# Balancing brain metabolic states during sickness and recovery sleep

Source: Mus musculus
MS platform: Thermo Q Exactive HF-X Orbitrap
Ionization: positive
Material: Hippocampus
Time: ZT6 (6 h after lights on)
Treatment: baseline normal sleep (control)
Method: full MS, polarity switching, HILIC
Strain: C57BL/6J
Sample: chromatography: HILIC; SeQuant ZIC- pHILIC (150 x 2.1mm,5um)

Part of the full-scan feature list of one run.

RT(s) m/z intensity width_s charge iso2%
5 104.071 6.1e6 5 - -
5 98.071 1.2e6 5 - -
5 112.087 8.0e5 5 - -
5 85.076 7.2e5 5 - -
5 110.071 6.4e5 5 - -
5 103.087 3.9e5 7 - -
8 124.097 1.5e6 7 - -
14 112.087 9.6e5 6 - -
14 126.102 4.8e5 15 - -
15 98.071 1.1e6 6 - -
15 110.071 7.5e5 5 - -
15 122.071 4.6e5 6 - -
15 97.076 4.1e5 5 - -
16 103.086 6.9e5 5 - -
20 190.107 1.9e6 8 - -
21 124.097 1.3e6 6 1 -
23 85.076 3.3e6 5 - -
23 86.060 9.9e5 7 - -
23 103.086 8.8e5 7 - -
23 76.039 4.0e5 10 - -
28 85.076 1.1e6 5 - -
31 73.076 3.9e5 60 - -
34 85.076 2.2e6 8 - -
37 212.089 3.0e5 45 - -
38 98.071 1.7e6 5 - -
38 112.087 1.1e6 5 - -
38 126.102 7.5e5 6 - -
38 103.087 7.4e5 5 - -
38 110.071 7.0e5 7 - -
38 97.076 5.6e5 5 - -
38 140.082 5.1e5 8 - -
38 136.087 3.8e5 5 - -
38 137.082 3.7e5 5 - -
39 190.107 1.8e6 26 - -
49 118.086 3.9e6 11 - -
52 85.076 3.0e6 3 - -
52 98.071 1.3e6 6 - -
52 112.087 1.0e6 6 - -
52 103.086 9.8e5 3 - -
52 110.071 7.6e5 7 - -
52 84.056 4.6e5 25 - -
52 97.076 4.6e5 7 - -
52 125.082 3.2e5 7 - -
52 136.087 3.0e5 7 - -
52 115.086 2.9e5 5 - -
55 239.139 4.7e6 17 - -
58 124.097 1.3e6 5 - -
60 85.076 1.7e6 5 - -
60 103.087 6.1e5 8 - -
72 194.084 5.3e6 75 - -
72 98.071 1.4e6 5 - -
72 85.076 1.1e6 7 - -
72 112.087 9.4e5 5 - -
72 110.071 6.6e5 5 - -
72 126.103 5.8e5 10 - -
72 122.071 5.2e5 7 - -
72 212.089 4.5e5 17 - -
72 578.360 2.8e5 6 - -
73 239.139 4.9e6 27 - -
73 212.090 3.3e5 18 - -
74 385.273 4.7e6 9 1 3
74 475.297 2.1e6 8 1 -
74 884.543 1.4e6 8 1 22
74 577.518 1.2e6 9 1 -
74 492.323 9.0e5 9 1 -
74 263.008 3.9e5 10 - -
74 419.234 3.6e5 9 1 -
74 603.534 3.4e5 9 - -
74 212.101 3.3e5 14 - -
74 766.558 3.0e5 7 1 -
74 212.121 2.9e5 14 - -
75 627.534 2.5e6 11 1 9
75 515.289 2.5e6 9 1 -
75 551.334 2.0e6 10 1 -
75 599.503 1.2e6 10 1 -
75 625.518 1.0e6 10 1 -
75 651.534 7.4e5 13 1 -
75 904.590 7.0e5 9 1 20
75 352.297 6.9e5 8 1 -
75 834.527 5.5e5 9 1 -
75 880.512 5.3e5 9 1 -
75 434.779 5.1e5 10 2 -
75 290.189 5.0e5 10 3 -
75 82.989 4.3e5 9 - -
75 384.582 4.2e5 9 3 -
75 887.564 3.7e5 9 1 -
75 532.316 3.2e5 9 - -
77 469.328 1.3e6 10 1 -
77 788.543 1.1e6 10 1 -
77 812.543 7.9e5 9 1 21
77 790.558 7.3e5 9 1 -
77 568.360 4.0e5 8 - -
77 557.287 3.7e5 6 - -
77 840.574 3.1e5 8 - -
77 876.558 2.9e5 7 - -
78 339.289 1.5e6 12 1 -
78 347.170 8.3e5 8 - -
78 554.307 5.5e5 8 1 -
78 322.274 5.4e5 6 - -
78 762.527 4.6e5 8 1 -
78 902.574 4.1e5 7 1 -
78 466.175 3.7e5 8 - -
78 343.199 3.6e5 9 2 -
78 649.347 3.1e5 6 - -
78 511.303 2.8e5 9 - -
79 293.191 1.6e6 11 2 -
79 548.334 1.5e6 9 1 -
79 562.350 8.7e5 7 - -
79 504.308 8.4e5 8 - -
79 299.161 7.6e5 10 - -
79 532.339 7.5e5 8 1 -
79 530.323 6.3e5 9 - -
79 546.318 5.5e5 8 - -
79 303.231 4.6e5 8 - -
79 449.148 4.3e5 7 - -
79 616.360 3.0e5 7 - -
79 574.314 3.0e5 7 - -
80 107.049 1.8e6 4 - -
80 295.190 1.2e6 6 - -
80 520.303 8.0e5 8 - -
80 319.226 5.0e5 8 - -
80 239.128 4.6e5 6 - -
80 246.152 4.3e5 6 - -
80 546.355 4.2e5 6 - -
80 311.185 4.1e5 6 - -
81 776.558 4.0e6 6 1 17
81 774.542 3.0e6 6 1 -
81 766.538 2.8e6 8 1 -
81 750.544 2.5e6 7 1 -
81 752.559 2.1e6 6 1 -
81 790.537 2.0e6 6 1 -
81 417.158 8.6e5 4 - -
81 315.195 3.8e5 6 - -
82 259.169 4.8e6 9 - -
82 654.331 4.4e6 8 1 -
82 79.496 4.2e6 7 - -
82 178.617 3.9e6 8 - -
82 663.453 3.3e6 7 1 -
82 740.522 2.8e6 6 1 -
82 621.310 2.4e6 6 1 -
82 178.866 2.1e6 7 - -
82 178.868 1.7e6 8 - -
82 79.607 1.5e6 6 - -
82 728.557 1.5e6 8 1 -
82 744.553 1.3e6 7 1 -
82 724.527 1.2e6 7 1 -
82 702.542 1.2e6 8 - -
82 638.335 1.2e6 6 - -
82 746.458 1.1e6 9 - -
82 657.374 1.0e6 11 - -
82 610.183 9.9e5 8 1 -
82 79.607 9.3e5 4 - -
82 641.379 9.2e5 9 - -
82 718.536 8.9e5 9 - -
82 163.112 8.8e5 9 - -
82 219.170 8.4e5 8 - -
82 680.480 7.9e5 10 - -
82 118.297 5.5e5 7 - -
82 258.116 4.5e5 6 - -
83 107.049 5.9e6 8 - -
83 178.615 4.7e6 8 - -
83 363.191 3.9e6 10 1 -
83 712.452 3.8e6 7 1 -
83 141.066 2.4e6 8 - -
83 455.181 2.4e6 7 1 -
83 715.500 1.0e6 4 - -
83 219.174 1.0e6 18 - -
83 205.122 9.3e5 14 - -
83 800.504 9.2e5 6 - -
83 118.296 7.4e5 7 - -
83 601.312 6.8e5 6 - -
83 419.315 5.9e5 10 - -
83 177.086 5.3e5 8 - -
84 531.273 2.8e6 11 1 -
84 742.635 2.4e6 9 1 -
84 536.165 2.2e6 13 1 -
84 714.515 1.2e6 6 - -
84 548.300 1.1e6 13 - -
84 371.101 8.1e5 7 - -
84 796.584 7.0e5 6 - -
85 267.268 3.6e6 22 - -
85 490.401 3.5e6 10 1 -
85 444.440 1.4e6 9 - -
85 223.063 1.2e6 12 - -
85 546.399 9.8e5 9 - -
85 678.477 8.8e5 6 - -
85 384.771 8.1e5 9 - -
85 340.357 7.6e5 7 - -
85 468.440 7.3e5 4 - -
85 355.069 7.2e5 4 - -
85 430.389 5.5e5 8 - -
87 399.250 4.6e6 11 1 -
87 379.284 3.9e6 16 - -
87 785.588 1.9e6 9 - -
87 133.064 1.8e6 4 - -
87 746.605 1.7e6 10 - -
87 396.310 1.6e6 17 - -
87 714.604 1.2e6 20 1 -
87 160.080 1.2e6 12 - -
87 140.011 1.2e6 16 - -
87 391.284 1.1e6 10 - -
87 424.363 1.1e6 9 - -
87 634.452 9.8e5 12 - -
87 151.015 7.5e5 8 - -
87 112.828 6.9e5 10 - -
87 719.423 6.8e5 16 - -
87 637.468 6.8e5 6 - -
87 86.951 6.4e5 8 - -
88 98.984 3.9e6 20 - -
88 734.604 2.6e6 14 1 -
88 420.253 1.9e6 10 - -
88 468.344 1.8e6 12 - -
88 570.282 1.3e6 13 - -
88 80.049 1.0e6 19 - -
88 279.231 1.0e6 16 - -
88 86.950 7.2e5 13 - -
88 112.829 6.1e5 18 - -
89 834.600 3.4e6 13 1 19
89 832.584 3.4e6 14 1 -
89 390.321 2.6e6 11 - -
89 84.508 2.4e6 12 - -
89 265.252 2.3e6 17 - -
89 284.275 1.7e6 6 - -
89 373.294 1.6e6 11 - -
89 344.222 1.6e6 11 - -
89 84.509 1.4e6 11 - -
89 204.105 1.4e6 6 - -
89 854.568 1.4e6 11 - -
89 415.238 1.3e6 4 - -
89 284.222 1.3e6 14 - -
89 512.415 9.3e5 6 - -
89 84.619 9.2e5 11 - -
89 440.409 8.9e5 17 - -
89 247.242 7.8e5 13 - -
89 722.504 7.5e5 8 - -
89 468.389 7.5e5 8 - -
89 613.551 6.8e5 13 - -
89 81.329 6.3e5 20 - -
89 402.338 6.3e5 8 - -
89 135.117 4.6e5 11 - -
90 758.568 6.5e6 12 1 -
90 282.142 5.2e6 16 - -
90 295.117 3.7e6 12 - -
90 381.297 3.4e6 21 - -
90 133.065 3.2e6 4 - -
90 381.202 3.1e6 17 1 -
90 345.274 2.6e6 14 - -
90 299.258 2.4e6 13 - -
90 357.299 2.0e6 14 - -
90 104.062 1.8e6 16 - -
90 518.274 1.8e6 11 - -
90 698.498 1.8e6 19 - -
90 117.070 1.8e6 17 - -
90 780.553 1.7e6 9 1 -
90 331.284 1.6e6 26 - -
90 375.310 1.5e6 12 - -
90 597.556 1.3e6 13 - -
90 706.537 1.3e6 12 - -
90 209.153 1.2e6 18 - -
90 142.123 1.1e6 17 - -
90 553.566 1.0e6 12 - -
90 190.144 9.6e5 11 - -
90 83.049 9.4e5 10 - -
90 108.309 8.7e5 12 - -
90 380.287 8.7e5 18 - -
90 502.373 7.6e5 13 - -
90 532.384 6.2e5 10 - -
90 576.410 6.0e5 11 - -
91 103.801 6.3e6 14 - -
91 103.802 4.8e6 14 - -
91 105.070 3.8e6 16 - -
91 71.323 3.7e6 20 - -
91 109.101 3.3e6 27 - -
91 377.345 3.2e6 22 - -
91 226.180 3.2e6 18 - -
91 71.324 3.0e6 20 - -
91 281.247 3.0e6 14 - -
91 108.058 2.9e6 13 - -
91 642.602 2.6e6 22 1 -
91 338.341 2.5e6 22 1 -
91 108.059 2.4e6 14 - -
91 115.054 2.1e6 9 - -
91 699.502 1.6e6 11 - -
91 104.052 1.6e6 14 - -
91 141.895 1.5e6 13 - -
91 263.127 1.4e6 16 - -
91 595.613 1.2e6 16 1 -
91 104.053 1.2e6 14 - -
91 348.310 1.2e6 23 - -
91 111.044 1.2e6 17 - -
91 93.070 8.4e5 16 - -
91 142.146 8.2e5 10 - -
91 142.145 8.2e5 14 - -
91 203.107 7.6e5 11 - -
91 163.075 7.5e5 13 - -
91 176.107 6.3e5 10 - -
91 85.126 6.3e5 13 - -
92 312.326 5.4e6 17 1 -
92 397.200 4.6e6 12 1 -
92 565.566 3.6e6 17 1 -
92 296.258 3.4e6 20 - -
92 270.243 2.9e6 13 1 -
92 285.288 2.6e6 20 - -
92 846.441 2.2e6 10 1 -
92 103.054 1.9e6 16 - -
92 141.894 1.8e6 16 - -
92 263.237 1.5e6 12 - -
92 253.252 1.4e6 10 - -
92 276.232 1.3e6 13 - -
92 404.206 1.3e6 11 - -
92 798.532 1.2e6 10 - -
92 316.212 1.2e6 13 - -
92 344.327 1.0e6 12 - -
92 442.211 8.8e5 16 - -
92 257.261 8.6e5 11 - -
92 108.310 8.0e5 12 - -
92 74.567 4.8e5 8 - -
93 301.321 6.0e6 22 1 -
93 250.180 4.6e6 12 1 -
93 118.065 3.0e6 18 - -
93 312.253 2.0e6 12 - -
93 254.247 2.0e6 12 - -
93 285.336 1.9e6 16 - -
93 473.264 1.5e6 12 - -
93 149.060 1.3e6 16 - -
93 299.148 1.1e6 14 - -
93 382.300 9.2e5 20 - -
93 226.216 8.5e5 20 - -
93 111.117 7.3e5 7 - -
93 286.180 6.4e5 7 - -
94 270.279 5.6e6 19 1 -
94 731.605 5.4e6 16 1 20
94 243.183 3.4e6 13 2 -
94 133.065 3.1e6 9 - -
94 228.232 2.8e6 14 - -
94 511.519 2.3e6 8 - -
94 298.310 2.2e6 13 - -
94 240.232 1.5e6 11 - -
94 153.091 1.2e6 17 - -
94 129.054 1.1e6 19 - -
94 221.117 1.0e6 10 - -
94 323.305 9.7e5 8 - -
94 440.211 9.4e5 20 - -
94 567.691 8.5e5 13 - -
94 332.279 8.0e5 12 - -
94 238.924 7.3e5 11 - -
94 776.558 7.2e5 13 - -
94 415.340 6.7e5 11 - -
94 277.107 6.5e5 10 - -
96 729.589 6.0e6 16 1 -
96 284.259 5.1e6 11 - -
96 297.290 3.7e6 20 - -
96 415.229 3.7e6 13 - -
96 300.289 3.3e6 17 - -
96 441.208 2.9e6 18 - -
96 260.185 2.9e6 12 - -
96 432.256 2.1e6 11 - -
96 242.211 2.0e6 10 - -
96 316.284 2.0e6 14 - -
96 244.191 2.0e6 13 - -
96 285.693 1.7e6 12 - -
96 282.906 1.5e6 13 - -
96 703.574 1.3e6 12 - -
96 387.193 1.3e6 12 - -
96 484.230 9.9e5 8 - -
96 314.268 9.6e5 14 - -
96 125.096 9.5e5 20 - -
96 278.152 9.1e5 6 - -
96 132.081 9.1e5 13 - -
96 145.101 8.9e5 17 - -
96 622.407 7.8e5 11 - -
96 245.226 6.0e5 7 - -
96 139.075 5.7e5 8 - -
96 280.167 5.7e5 4 - -
96 81.329 5.5e5 18 - -
97 200.201 3.6e6 9 - -
97 284.309 2.5e6 22 - -
97 95.085 2.4e6 20 - -
97 287.304 1.9e6 19 - -
97 387.180 1.8e6 12 - -
97 458.234 1.7e6 22 - -
97 464.313 1.7e6 18 - -
97 72.043 1.3e6 17 - -
97 81.070 1.3e6 20 - -
97 242.248 1.3e6 17 - -
97 212.201 1.0e6 19 - -
97 133.101 8.3e5 20 - -
97 121.101 8.2e5 22 - -
97 95.049 6.9e5 23 - -
97 297.262 6.6e5 9 - -
97 650.438 5.9e5 10 - -
97 225.196 5.3e5 7 - -
98 480.308 2.2e6 12 - -
98 313.273 2.2e6 17 - -
98 594.376 1.4e6 10 - -
98 361.273 1.3e6 20 - -
98 256.227 8.7e5 16 - -
98 216.069 8.2e5 7 - -
98 101.060 7.7e5 30 - -
98 214.216 7.6e5 10 - -
